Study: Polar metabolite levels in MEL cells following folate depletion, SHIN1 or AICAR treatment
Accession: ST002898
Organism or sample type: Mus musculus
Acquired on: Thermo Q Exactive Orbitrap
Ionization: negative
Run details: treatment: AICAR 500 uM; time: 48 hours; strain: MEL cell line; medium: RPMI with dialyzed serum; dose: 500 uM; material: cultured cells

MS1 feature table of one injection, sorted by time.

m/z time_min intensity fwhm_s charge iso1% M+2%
133.014 7.97 1.0e6 11 - - -
304.048 7.97 6.2e5 18 - - -
259.009 7.97 5.5e5 21 - - -
245.030 7.97 5.3e5 16 - - -
151.996 7.97 4.3e5 21 - - -
318.027 7.97 3.4e5 14 - - -
272.088 7.97 3.2e5 16 - - -
263.021 7.97 3.1e5 16 - - -
198.040 7.97 2.4e5 18 - - -
192.023 7.97 2.3e5 23 - - -
323.062 7.97 2.1e5 21 - - -
322.058 7.97 1.8e5 11 - - -
316.048 7.97 1.6e5 16 - - -
363.056 7.97 1.5e5 11 - - -
135.971 7.97 1.4e5 21 - - -
308.062 7.97 1.4e5 11 - - -
203.020 7.97 1.2e5 11 - - -
434.074 7.97 1.1e5 16 - - -
374.041 7.97 1.0e5 14 - - -
205.046 7.97 1.0e5 11 - - -
199.024 7.97 9.1e4 14 - - -
170.046 7.97 8.6e4 11 - - -
259.045 7.97 8.4e4 14 - - -
307.030 7.97 8.1e4 11 - - -
378.048 7.97 7.7e4 11 - - -
377.053 8.01 2.7e5 11 - - -
377.072 8.01 2.3e5 11 - - -
332.062 8.01 2.3e5 21 - - -
203.039 8.01 2.0e5 21 - - -
287.004 8.01 1.7e5 16 - - -
98.025 8.01 1.3e5 27 - - -
274.056 8.01 1.2e5 18 - - -
118.014 8.01 1.2e5 30 - - -
371.046 8.01 1.0e5 9 - - -
301.067 8.01 9.7e4 14 - - -
262.056 8.01 9.2e4 16 - - -
140.035 8.01 8.7e4 11 - - -
154.014 8.01 7.1e4 14 - - -
293.032 8.05 7.4e5 25 1 15 -
375.037 8.05 4.3e5 18 - - -
301.020 8.05 3.6e5 18 - - -
142.014 8.05 3.5e5 23 - - -
290.051 8.05 2.5e5 18 - - -
234.061 8.05 2.4e5 18 - - -
96.977 8.05 2.2e5 25 - - -
103.999 8.05 2.1e5 23 - - -
323.079 8.05 2.0e5 9 - - -
263.040 8.05 1.9e5 25 - - -
316.981 8.05 1.9e5 16 - - -
283.012 8.05 1.5e5 14 - - -
294.993 8.05 1.4e5 16 - - -
381.031 8.05 1.4e5 11 - - -
164.056 8.05 1.3e5 25 - - -
251.046 8.05 1.2e5 9 - - -
272.041 8.05 1.2e5 21 - - -
383.046 8.05 1.1e5 11 - - -
112.987 8.05 1.1e5 14 - - -
192.039 8.05 1.0e5 18 - - -
96.969 8.05 9.9e4 21 - - -
155.009 8.05 9.8e4 18 - - -
348.056 8.05 9.3e4 11 - - -
283.264 8.05 9.0e4 11 - - -
381.078 8.05 9.0e4 16 - - -
334.058 8.09 1.1e6 11 1 16 -
189.004 8.09 9.6e5 16 - - -
348.038 8.09 9.0e5 16 1 16 9
286.025 8.09 8.2e5 14 - - -
404.056 8.09 5.8e5 11 2 27 -
361.022 8.09 5.6e5 11 - - -
373.022 8.09 4.8e5 11 - - -
386.017 8.09 4.6e5 9 - - -
350.054 8.09 4.4e5 18 - - -
172.001 8.09 3.9e5 18 - - -
131.018 8.09 3.5e5 21 - - -
209.030 8.09 3.5e5 21 - - -
331.011 8.09 3.4e5 11 - - -
386.034 8.09 3.3e5 14 - - -
372.038 8.09 3.2e5 9 - - -
372.970 8.09 3.0e5 14 - - -
383.114 8.09 2.9e5 11 - - -
352.069 8.09 2.3e5 11 - - -
333.062 8.09 2.1e5 16 - - -
457.023 8.09 2.0e5 11 - - -
217.016 8.09 2.0e5 11 - - -
256.993 8.09 2.0e5 27 - - -
391.032 8.09 1.9e5 14 - - -
86.025 8.09 1.8e5 27 - - -
353.036 8.09 1.8e5 16 - - -
292.035 8.09 1.7e5 25 - - -
186.004 8.09 1.6e5 16 - - -
390.048 8.09 1.5e5 14 - - -
360.025 8.09 1.4e5 9 - - -
372.025 8.09 1.4e5 9 - - -
364.999 8.09 1.4e5 9 - - -
204.051 8.09 1.3e5 18 - - -
349.057 8.09 1.3e5 16 - - -
295.047 8.09 1.1e5 9 - - -
362.073 8.09 8.4e4 11 - - -
204.999 8.12 1.0e6 16 - - -
808.121 8.12 8.9e5 14 1 33 -
